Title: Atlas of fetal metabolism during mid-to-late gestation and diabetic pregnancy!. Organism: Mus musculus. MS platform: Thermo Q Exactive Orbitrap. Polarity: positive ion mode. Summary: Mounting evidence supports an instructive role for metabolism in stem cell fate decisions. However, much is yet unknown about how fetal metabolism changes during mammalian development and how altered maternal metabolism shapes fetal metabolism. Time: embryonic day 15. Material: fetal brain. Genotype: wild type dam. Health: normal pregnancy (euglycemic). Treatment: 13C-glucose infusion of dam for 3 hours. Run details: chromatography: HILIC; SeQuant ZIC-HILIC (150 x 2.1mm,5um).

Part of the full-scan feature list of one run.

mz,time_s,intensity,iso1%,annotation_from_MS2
454.2916,106,3.1e5,-,
207.1586,106,2.7e5,-,
276.2316,106,2.6e5,-,
398.3252,106,2.5e5,-,
511.5186,106,2.4e5,51,
330.2628,106,2.4e5,-,
401.1585,106,2.2e5,-,
469.1741,106,2.2e5,-,
496.3384,109,7.1e6,27,LPC 16:0; C24H50NO7P [M+H]+
312.2523,109,6.0e5,-,
494.3226,109,5.4e5,25,
264.2083,109,4.5e5,-,
227.1636,109,4.4e5,-,
244.1903,109,3.7e5,-,
186.1484,109,3.4e5,-,
482.3229,109,3.1e5,41,
282.1477,109,2.7e5,-,
230.2473,112,1.7e7,14,
241.1904,112,2.7e6,12,
172.1328,112,1.6e6,11,
468.3074,112,4.7e5,28,
212.1641,112,3.8e5,-,
372.3096,112,3.3e5,26,
388.2529,112,2.2e5,-,
135.1014,114,3.0e6,5,
229.1906,114,1.0e6,-,
190.1435,114,7.7e5,-,
152.1278,114,7.6e5,-,
300.2005,114,6.4e5,-,
165.1118,114,4.6e5,-,
344.2268,114,3.6e5,-,
182.1383,114,3.5e5,-,
170.1536,114,2.6e5,-,
256.1747,117,9.4e5,-,
302.1952,117,5.6e5,-,
185.1169,117,5.6e5,-,
239.1480,117,5.6e5,-,
167.1063,117,5.4e5,-,
215.1748,117,4.7e5,-,
192.1295,117,3.3e5,-,
238.1196,117,2.6e5,-,
192.1590,120,7.6e7,10,Triisopropanolamine; C9H21NO3 [M+H]+
201.1592,120,4.0e7,11,
256.1301,120,7.5e6,9,
184.1329,120,3.2e6,-,C10H18NO2+
174.1485,120,1.7e6,10,C9H20NO2+
247.1659,120,1.4e6,10,
143.1064,120,9.0e5,-,
156.1380,120,8.0e5,-,
202.1434,120,5.8e5,-,
204.1225,120,5.5e5,-,C9H18NO4+
252.1435,120,3.7e5,-,
138.1274,120,3.6e5,-,
88.0754,120,2.4e5,-,
139.1114,120,2.1e5,-,
364.0908,120,2.1e5,-,
187.1438,123,8.8e5,-,
114.0914,123,3.0e5,-,
260.1848,123,2.9e5,18,
190.1070,127,4.3e5,-,C8H16NO4+
385.3412,127,2.5e5,23,
188.1278,130,4.4e5,10,
192.0685,130,3.0e5,-,
198.0522,133,2.3e6,5,C5H13NO5P+
181.0256,133,1.2e6,5,
222.0520,133,3.9e5,6,
174.0216,133,2.3e5,12,
298.0959,140,2.6e6,13,5'-methylthioadenosine; C11H15N5O3S [M+H]+
148.0423,146,9.2e5,6,
123.0552,153,6.9e6,7,C6H6N2O [M+H]+
144.9819,153,3.3e5,-,
246.1693,153,2.9e5,13,
153.0655,159,1.0e6,8,C7H9N2O2+
262.0232,159,2.8e5,5,
250.0927,162,3.0e5,13,
146.0267,165,1.1e6,6,C5H8NO2S+
234.0764,169,7.7e5,-,
234.1604,178,1.2e6,14,
168.0652,178,3.2e5,8,
232.1537,182,3.1e6,20,C11H22NO4+
220.1173,198,1.2e7,10,pantothenic acid; C9H17NO5 [M+H]+
242.0992,198,1.2e6,9,pantothenic acid; C9H17NO5 [M+Na]+
323.1802,198,2.1e5,14,
134.0268,201,4.8e5,5,
171.1124,205,1.0e6,-,C8H15N2O2+
268.1031,205,7.6e5,12,C10H14N5O4+
258.1077,211,3.3e5,11,
136.0615,221,1.3e6,-,C5H6N5+
132.0653,221,7.3e5,8,C5H10NO3+
168.0321,221,2.7e5,5,
218.1381,227,6.6e5,-,
219.1414,227,2.2e5,-,
166.0858,231,1.3e7,-,C9H12NO2+
141.0655,231,2.2e5,7,
114.0663,234,5.2e6,5,
158.1172,237,1.8e6,9,C8H16NO2+
166.0629,237,2.1e5,7,
166.0858,240,2.9e7,10,C9H12NO2+
120.0807,240,3.2e6,8,C8H10N+
377.1727,240,4.7e5,17,
